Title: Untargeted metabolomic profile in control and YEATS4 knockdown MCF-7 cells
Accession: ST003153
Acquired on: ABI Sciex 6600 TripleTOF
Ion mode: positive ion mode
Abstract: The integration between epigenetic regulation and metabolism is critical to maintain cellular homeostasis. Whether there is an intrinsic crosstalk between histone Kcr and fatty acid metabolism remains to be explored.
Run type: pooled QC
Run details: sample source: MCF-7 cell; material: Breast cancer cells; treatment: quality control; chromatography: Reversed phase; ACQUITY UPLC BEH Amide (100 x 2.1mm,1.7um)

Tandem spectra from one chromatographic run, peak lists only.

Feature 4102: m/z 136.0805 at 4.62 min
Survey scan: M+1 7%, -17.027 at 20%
over 50%: m/z 91.057
20 to 50%: m/z 107.052
5 to 20%: m/z 65.038
up to 5%: m/z 77.039

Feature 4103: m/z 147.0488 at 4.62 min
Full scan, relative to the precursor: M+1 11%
over 50%: m/z 91.056
20 to 50%: m/z 119.055, 65.040
5 to 20%: m/z 84.081
up to 5%: m/z 77.042

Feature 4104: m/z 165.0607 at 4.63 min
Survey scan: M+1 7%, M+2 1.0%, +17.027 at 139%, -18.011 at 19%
over 50%: m/z 95.052, 77.041
20 to 50%: m/z 123.046, 119.050, 91.057
5 to 20%: m/z 111.006, 103.057, 83.000, 65.038, 53.041
up to 5%: m/z 109.068, 94.045, 67.055

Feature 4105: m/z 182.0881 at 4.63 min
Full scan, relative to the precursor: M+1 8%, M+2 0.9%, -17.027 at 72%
over 50%: m/z 91.057
20 to 50%: m/z 136.080, 123.049, 119.053, 95.052
5 to 20%: m/z 77.041
up to 5%: m/z 107.052

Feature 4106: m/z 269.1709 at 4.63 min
over 50%: m/z 91.057
20 to 50%: m/z 136.080, 123.050, 119.053, 95.051
5 to 20%: m/z 156.081, 110.073
up to 5%: m/z 118.068, 77.041

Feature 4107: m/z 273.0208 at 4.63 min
over 50%: m/z 110.073
20 to 50%: m/z 191.043, 156.078, 148.008, 74.028
5 to 20%: m/z 273.017, 238.007, 215.095, 180.790, 179.992, 176.004, 167.963, 166.003, 154.058, 144.109, 137.041, 127.034, 126.027, 100.973, 100.095, 93.046, 56.967

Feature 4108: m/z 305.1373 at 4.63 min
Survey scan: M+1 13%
over 50%: m/z 270.097, 150.060, 112.091, 110.075
20 to 50%: m/z 244.116, 243.133, 232.114, 226.105, 214.104, 156.081, 124.080
5 to 20%: m/z 305.136, 288.112, 261.142, 259.129, 252.085, 242.100, 200.089, 199.094, 152.074, 95.062, 83.063

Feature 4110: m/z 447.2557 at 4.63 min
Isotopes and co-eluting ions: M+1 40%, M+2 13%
over 50%: m/z 447.258
20 to 50%: m/z 175.126
5 to 20%: m/z 326.113, 288.993, 273.131, 257.167, 239.155, 221.055, 158.091, 149.026, 72.084, 71.088
up to 5%: m/z 142.103, 140.040, 128.070, 126.028, 116.082, 115.088, 112.065, 104.056, 99.116, 78.986

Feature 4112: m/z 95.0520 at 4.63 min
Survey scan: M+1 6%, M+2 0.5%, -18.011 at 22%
over 50%: m/z 77.040
20 to 50%: m/z 51.025
5 to 20%: m/z 65.040, 55.020, 50.018
up to 5%: m/z 53.044, 41.042

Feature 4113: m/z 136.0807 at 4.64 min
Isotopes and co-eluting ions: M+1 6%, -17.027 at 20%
over 50%: m/z 91.057
5 to 20%: m/z 107.052, 65.040
up to 5%: m/z 119.052, 77.040

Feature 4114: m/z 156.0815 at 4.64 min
over 50%: m/z 110.073, 91.057, 83.062
20 to 50%: m/z 107.054, 93.049, 82.056, 65.040
5 to 20%: m/z 95.063, 81.048, 72.938, 68.051, 56.965
up to 5%: m/z 72.082, 69.048, 56.057

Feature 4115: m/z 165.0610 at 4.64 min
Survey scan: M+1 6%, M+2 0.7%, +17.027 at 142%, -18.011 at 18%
over 50%: m/z 95.052
20 to 50%: m/z 123.049, 119.053, 91.056, 77.040
5 to 20%: m/z 111.007, 82.999, 65.041, 53.040
up to 5%: m/z 109.066, 105.047, 103.055, 67.054

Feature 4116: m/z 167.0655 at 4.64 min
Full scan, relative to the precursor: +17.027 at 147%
over 50%: m/z 121.088
20 to 50%: m/z 120.083, 104.062, 95.052
5 to 20%: m/z 149.079, 123.049, 119.052, 113.003, 103.054, 94.075, 93.070, 92.060, 91.056, 84.995, 83.000, 80.059, 78.044, 77.042, 44.051
up to 5%: m/z 53.040, 51.026, 50.017

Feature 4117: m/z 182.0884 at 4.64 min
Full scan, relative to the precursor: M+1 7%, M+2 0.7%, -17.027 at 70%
over 50%: m/z 119.053, 91.057
20 to 50%: m/z 136.080, 123.049, 95.052
5 to 20%: m/z 77.041
up to 5%: m/z 107.052

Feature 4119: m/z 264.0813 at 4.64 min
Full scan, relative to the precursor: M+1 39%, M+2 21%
over 50%: m/z 85.030
20 to 50%: m/z 203.068, 111.006, 83.000, 56.965
5 to 20%: m/z 219.054, 204.046, 200.135, 176.041, 163.980, 159.075, 147.012, 136.085, 130.053, 119.055, 103.041, 101.010, 98.981, 87.037, 86.033, 67.983, 55.056

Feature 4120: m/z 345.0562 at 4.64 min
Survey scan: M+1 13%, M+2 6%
over 50%: m/z 163.974
5 to 20%: m/z 345.052, 300.032, 181.988

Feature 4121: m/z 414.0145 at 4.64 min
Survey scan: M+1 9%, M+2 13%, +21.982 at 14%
over 50%: m/z 288.993
20 to 50%: m/z 163.969
up to 5%: m/z 414.020, 306.992, 300.032, 285.084

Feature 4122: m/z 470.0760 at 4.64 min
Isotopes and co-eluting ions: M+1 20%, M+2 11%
over 50%: m/z 288.991
20 to 50%: m/z 182.083
5 to 20%: m/z 451.966, 429.157, 421.829, 345.057, 307.005, 165.060, 163.973, 136.074
up to 5%: m/z 271.971, 267.142, 240.021, 222.229, 172.033, 127.040, 126.057, 123.049, 119.055, 95.900, 78.086, 67.885

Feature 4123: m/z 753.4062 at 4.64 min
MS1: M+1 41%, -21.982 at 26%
over 50%: m/z 753.412
up to 5%: m/z 751.114, 735.375, 572.086, 471.314, 434.393, 415.732, 407.880, 405.013, 345.052, 307.017, 288.996, 278.931, 251.064, 248.063, 233.014, 169.989, 165.069, 158.183, 147.117, 94.033, 84.046

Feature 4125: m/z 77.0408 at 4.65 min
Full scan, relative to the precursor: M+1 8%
over 50%: m/z 67.251, 66.348, 66.221, 66.099, 65.753, 65.060, 62.877, 62.228, 61.375, 61.150, 60.601, 59.578, 59.473, 59.111, 56.972, 52.021, 51.027, 49.955, 47.985, 46.010, 45.051, 44.920

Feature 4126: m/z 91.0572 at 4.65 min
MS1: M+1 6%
over 50%: m/z 65.040
20 to 50%: m/z 91.056
5 to 20%: m/z 63.024, 51.025
up to 5%: m/z 62.018, 41.042

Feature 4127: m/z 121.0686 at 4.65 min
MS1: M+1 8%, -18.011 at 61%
over 50%: m/z 77.041
20 to 50%: m/z 78.044
5 to 20%: m/z 105.042, 104.061, 103.058, 91.057, 65.042, 59.070, 53.041
up to 5%: m/z 93.024, 92.016, 75.102, 74.096, 73.089, 63.023, 60.081, 51.027, 44.944, 44.014, 43.054, 42.035, 41.041

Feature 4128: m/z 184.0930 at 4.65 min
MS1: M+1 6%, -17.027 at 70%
over 50%: m/z 121.058, 91.057
20 to 50%: m/z 138.085, 136.080, 125.051, 123.047, 119.053, 97.056, 95.051, 93.061, 92.062, 82.999
5 to 20%: m/z 149.055, 124.050, 120.063, 111.010, 101.011, 96.058, 77.040
up to 5%: m/z 109.055, 86.102, 78.046

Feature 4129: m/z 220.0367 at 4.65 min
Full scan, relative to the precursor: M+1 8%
over 50%: m/z 206.022, 130.069, 91.055, 56.966
20 to 50%: m/z 185.084, 157.082, 147.019, 136.117, 133.001, 125.051, 121.060, 119.055, 111.006, 95.052, 87.039, 85.042
5 to 20%: m/z 92.058, 86.102, 83.005, 81.998, 77.898, 45.038

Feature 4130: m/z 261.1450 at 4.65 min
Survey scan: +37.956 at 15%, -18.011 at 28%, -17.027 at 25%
over 50%: m/z 206.020, 199.098, 174.033, 165.024, 150.064, 147.986, 147.012, 133.003, 124.081, 102.970, 98.976, 86.096, 81.997, 56.968
20 to 50%: m/z 152.076, 141.041, 112.088, 110.078, 99.981, 95.059, 84.082, 72.081

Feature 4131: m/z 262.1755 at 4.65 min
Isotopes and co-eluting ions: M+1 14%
over 50%: m/z 85.032
5 to 20%: m/z 103.040, 60.082
up to 5%: m/z 101.061, 83.050, 55.055

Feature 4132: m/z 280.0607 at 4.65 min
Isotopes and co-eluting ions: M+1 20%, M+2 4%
over 50%: m/z 202.024, 147.986, 98.978
20 to 50%: m/z 220.037, 206.022, 192.037, 150.029, 149.028, 147.015, 85.033
5 to 20%: m/z 235.044, 176.048, 174.031, 163.013, 132.998, 126.022, 103.043, 82.001, 72.962, 72.081, 57.071, 56.967

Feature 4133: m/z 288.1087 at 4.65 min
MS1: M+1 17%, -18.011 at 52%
over 50%: m/z 270.095, 206.022, 168.005, 140.005, 98.979
20 to 50%: m/z 288.108, 244.125, 243.096, 242.105, 226.103, 182.026, 164.978, 150.060
5 to 20%: m/z 170.075, 163.008, 157.036, 156.043, 148.985, 147.990, 132.998, 123.058, 121.991

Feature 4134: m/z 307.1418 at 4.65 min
over 50%: m/z 165.060, 136.077
20 to 50%: m/z 151.064, 123.046
5 to 20%: m/z 307.143, 272.101, 246.125, 245.141, 234.118, 233.119, 228.104, 182.087, 152.064, 150.952, 150.060, 147.046, 124.078, 119.049, 113.091, 112.092, 110.073, 91.057

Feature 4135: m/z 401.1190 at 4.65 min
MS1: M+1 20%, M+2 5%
over 50%: m/z 220.039
20 to 50%: m/z 169.105, 86.100, 70.066
5 to 20%: m/z 401.117, 356.104, 288.210, 284.107, 282.191, 238.048, 233.160, 206.022, 202.022, 185.136, 176.045, 174.024, 165.063, 157.140, 147.981, 141.107, 136.082, 72.081

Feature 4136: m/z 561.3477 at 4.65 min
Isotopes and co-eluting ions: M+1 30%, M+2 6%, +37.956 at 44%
over 50%: m/z 442.279, 343.209
20 to 50%: m/z 444.021, 414.283, 325.195, 272.173, 220.030
5 to 20%: m/z 543.337, 520.080, 501.088, 424.286, 391.231, 329.202, 254.158, 219.139, 185.138, 183.824, 176.041, 173.102, 171.125, 169.101, 72.084

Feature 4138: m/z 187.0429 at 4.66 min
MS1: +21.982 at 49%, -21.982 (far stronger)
over 50%: m/z 113.003
20 to 50%: m/z 94.992

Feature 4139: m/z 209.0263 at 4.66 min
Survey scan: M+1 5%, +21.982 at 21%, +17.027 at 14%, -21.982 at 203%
over 50%: m/z 113.005, 94.993
20 to 50%: m/z 121.995
5 to 20%: m/z 168.001, 162.965, 150.041, 146.066, 140.007, 132.045, 129.073, 126.052, 118.068, 109.995, 98.985, 84.999, 81.038, 56.966, 44.037
up to 5%: m/z 143.090, 48.911, 45.931, 42.045

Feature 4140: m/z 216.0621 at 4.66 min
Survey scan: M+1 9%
over 50%: m/z 98.978
5 to 20%: m/z 56.965
up to 5%: m/z 126.025, 72.962, 72.081

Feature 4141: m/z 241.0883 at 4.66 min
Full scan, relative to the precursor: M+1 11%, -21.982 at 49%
over 50%: m/z 98.978
5 to 20%: m/z 154.076, 123.053
up to 5%: m/z 111.007, 72.084, 54.986

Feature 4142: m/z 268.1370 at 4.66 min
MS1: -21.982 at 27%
over 50%: m/z 155.047, 98.976
20 to 50%: m/z 136.064
5 to 20%: m/z 268.140, 223.994, 124.019, 123.055, 118.089, 59.052
up to 5%: m/z 226.229, 224.177, 199.866, 193.189, 176.151, 169.063, 154.064, 151.019, 121.999, 98.006, 83.002, 72.076, 70.980

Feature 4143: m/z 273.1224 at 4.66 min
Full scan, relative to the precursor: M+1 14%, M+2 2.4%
over 50%: m/z 156.037
5 to 20%: m/z 174.049, 155.044, 143.992, 139.008, 138.028, 136.066, 126.028, 110.029, 93.997, 83.985, 72.960, 72.080, 56.968, 48.901
up to 5%: m/z 112.050, 102.965, 97.002, 84.963, 71.951, 70.063, 48.059

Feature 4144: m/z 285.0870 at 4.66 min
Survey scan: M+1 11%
over 50%: m/z 168.003, 140.003, 121.995
20 to 50%: m/z 239.072, 156.037
5 to 20%: m/z 150.948, 126.024, 72.960, 56.964
up to 5%: m/z 257.088, 186.012, 138.023, 84.963

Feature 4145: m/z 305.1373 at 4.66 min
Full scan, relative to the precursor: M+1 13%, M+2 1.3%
over 50%: m/z 270.095, 150.060, 112.089, 110.073
20 to 50%: m/z 244.114, 243.131, 232.116, 226.107, 214.104, 199.092, 156.081, 124.080
5 to 20%: m/z 305.133, 288.112, 261.142, 242.100, 204.116, 203.110, 200.087, 152.076, 95.063, 83.063

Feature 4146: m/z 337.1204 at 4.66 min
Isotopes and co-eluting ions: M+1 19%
over 50%: m/z 270.099, 243.129, 226.109, 220.036, 150.060, 112.088
20 to 50%: m/z 288.107, 261.146, 244.114, 232.116, 214.102, 200.085, 199.092, 156.080, 147.988, 130.055, 124.078, 110.070
5 to 20%: m/z 305.136, 203.110, 202.028, 174.029

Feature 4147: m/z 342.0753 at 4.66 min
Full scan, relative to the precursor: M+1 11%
over 50%: m/z 150.950
20 to 50%: m/z 224.990
5 to 20%: m/z 301.084, 283.165, 268.041, 255.048, 254.023, 236.064, 220.034, 210.976, 206.982, 192.963, 171.996, 168.964, 167.042, 136.936, 125.987, 118.924

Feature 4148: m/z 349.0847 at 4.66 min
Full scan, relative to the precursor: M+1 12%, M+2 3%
over 50%: m/z 220.036
20 to 50%: m/z 147.986
5 to 20%: m/z 349.081, 304.062, 238.054, 206.018, 176.041, 174.029, 168.001
up to 5%: m/z 331.071, 202.032, 192.037, 165.998, 147.015, 140.005, 132.998, 56.965

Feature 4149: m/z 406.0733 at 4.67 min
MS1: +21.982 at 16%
over 50%: m/z 224.990, 150.952
20 to 50%: m/z 332.033, 220.036, 206.984
5 to 20%: m/z 406.077, 388.068, 374.050, 349.076, 318.012, 295.060, 287.006, 277.040, 243.004, 192.965, 168.957, 168.007, 147.988, 133.001, 118.924

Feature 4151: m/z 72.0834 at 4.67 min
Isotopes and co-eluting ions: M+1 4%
over 50%: m/z 57.060, 42.036
20 to 50%: m/z 56.051
5 to 20%: m/z 55.057

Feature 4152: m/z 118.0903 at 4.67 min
over 50%: m/z 72.083, 55.056
20 to 50%: m/z 57.059
up to 5%: m/z 56.050

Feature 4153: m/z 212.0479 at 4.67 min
over 50%: m/z 72.083, 55.056
20 to 50%: m/z 57.059
5 to 20%: m/z 56.051
up to 5%: m/z 124.091

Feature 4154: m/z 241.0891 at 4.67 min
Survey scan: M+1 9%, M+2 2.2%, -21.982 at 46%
over 50%: m/z 98.978
5 to 20%: m/z 151.050, 123.055, 72.081
up to 5%: m/z 154.079

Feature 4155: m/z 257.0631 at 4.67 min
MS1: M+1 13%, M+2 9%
over 50%: m/z 98.976
5 to 20%: m/z 156.037, 86.096, 56.967
up to 5%: m/z 174.049, 128.040, 72.960, 72.083

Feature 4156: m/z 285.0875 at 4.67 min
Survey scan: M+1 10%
over 50%: m/z 168.003, 140.007
20 to 50%: m/z 156.037, 121.994
5 to 20%: m/z 239.072, 186.010, 56.967
up to 5%: m/z 257.085, 138.025, 126.028, 110.030, 98.980, 96.999, 72.959

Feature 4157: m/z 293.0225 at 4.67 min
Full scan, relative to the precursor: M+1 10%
over 50%: m/z 163.974
20 to 50%: m/z 168.003, 156.037, 140.007, 121.992
5 to 20%: m/z 239.085, 186.012, 170.047, 158.015, 142.004, 126.028, 124.011, 108.046, 92.973, 91.959, 91.013, 84.959, 83.979, 72.964, 72.082, 56.961, 56.052

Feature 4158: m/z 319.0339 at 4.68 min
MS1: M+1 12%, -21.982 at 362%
over 50%: m/z 189.984, 156.078
20 to 50%: m/z 284.111, 280.736, 272.013, 263.324, 259.147, 203.098, 202.074, 195.081, 188.013, 176.045, 173.999, 163.969, 160.030, 154.935, 147.991, 143.186, 123.056, 113.013, 110.079, 86.099

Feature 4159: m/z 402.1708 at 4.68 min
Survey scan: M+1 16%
over 50%: m/z 285.086, 273.122
20 to 50%: m/z 170.102, 169.098
5 to 20%: m/z 239.079, 233.164, 224.994, 221.109, 215.152, 202.116, 201.092, 186.141, 168.008, 157.138, 156.039, 142.115, 141.108, 140.002, 87.103, 86.096, 71.069, 70.068

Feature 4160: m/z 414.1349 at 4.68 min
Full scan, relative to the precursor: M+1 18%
over 50%: m/z 285.086
20 to 50%: m/z 168.001
5 to 20%: m/z 303.099, 257.090, 239.077, 140.005
up to 5%: m/z 297.050, 121.992

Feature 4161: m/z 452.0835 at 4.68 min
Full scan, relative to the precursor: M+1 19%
over 50%: m/z 335.002, 323.037, 285.086
20 to 50%: m/z 341.059, 323.151, 168.003
5 to 20%: m/z 353.020, 303.094, 298.017, 282.076, 278.152, 274.929, 269.049, 259.072, 257.092, 239.083, 207.083, 201.948, 174.018, 156.046, 150.948, 140.008

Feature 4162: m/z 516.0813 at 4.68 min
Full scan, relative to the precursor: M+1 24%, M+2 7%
over 50%: m/z 516.084
5 to 20%: m/z 455.999, 452.091, 405.044, 387.036, 334.992
up to 5%: m/z 353.020, 351.082, 341.002, 337.053, 327.073, 323.750, 323.042, 298.097, 297.038, 288.991, 280.967, 278.968, 257.045, 254.969, 235.130, 216.186

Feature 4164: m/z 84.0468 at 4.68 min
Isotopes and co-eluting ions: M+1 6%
over 50%: m/z 84.048, 56.052, 42.036
20 to 50%: m/z 41.041
5 to 20%: m/z 81.090, 80.045, 76.035, 73.999, 71.034, 67.969, 61.053, 60.085, 59.962, 55.020, 54.037, 45.011, 43.022

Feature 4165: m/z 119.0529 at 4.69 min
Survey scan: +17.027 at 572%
over 50%: m/z 73.085, 56.059
20 to 50%: m/z 72.082, 55.054
5 to 20%: m/z 91.059, 65.040, 58.061, 57.058
up to 5%: m/z 40.026

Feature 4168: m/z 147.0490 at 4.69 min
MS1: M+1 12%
over 50%: m/z 91.056, 84.047
20 to 50%: m/z 119.047, 65.041
5 to 20%: m/z 77.044, 69.039, 64.930, 58.067, 56.052, 41.040
up to 5%: m/z 147.047, 130.056, 117.900, 103.053, 102.930, 101.052, 87.901, 86.066, 70.069, 45.032, 43.004, 42.011

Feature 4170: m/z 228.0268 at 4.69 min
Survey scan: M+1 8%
over 50%: m/z 110.073
5 to 20%: m/z 156.080, 95.062, 83.062
up to 5%: m/z 182.096, 111.056, 98.978, 93.046, 84.047

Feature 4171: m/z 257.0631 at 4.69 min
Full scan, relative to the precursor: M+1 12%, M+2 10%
over 50%: m/z 98.978
20 to 50%: m/z 156.036
5 to 20%: m/z 216.060, 139.013, 126.030, 110.073, 86.096, 56.966
up to 5%: m/z 198.044, 124.008, 72.962, 72.086, 54.986
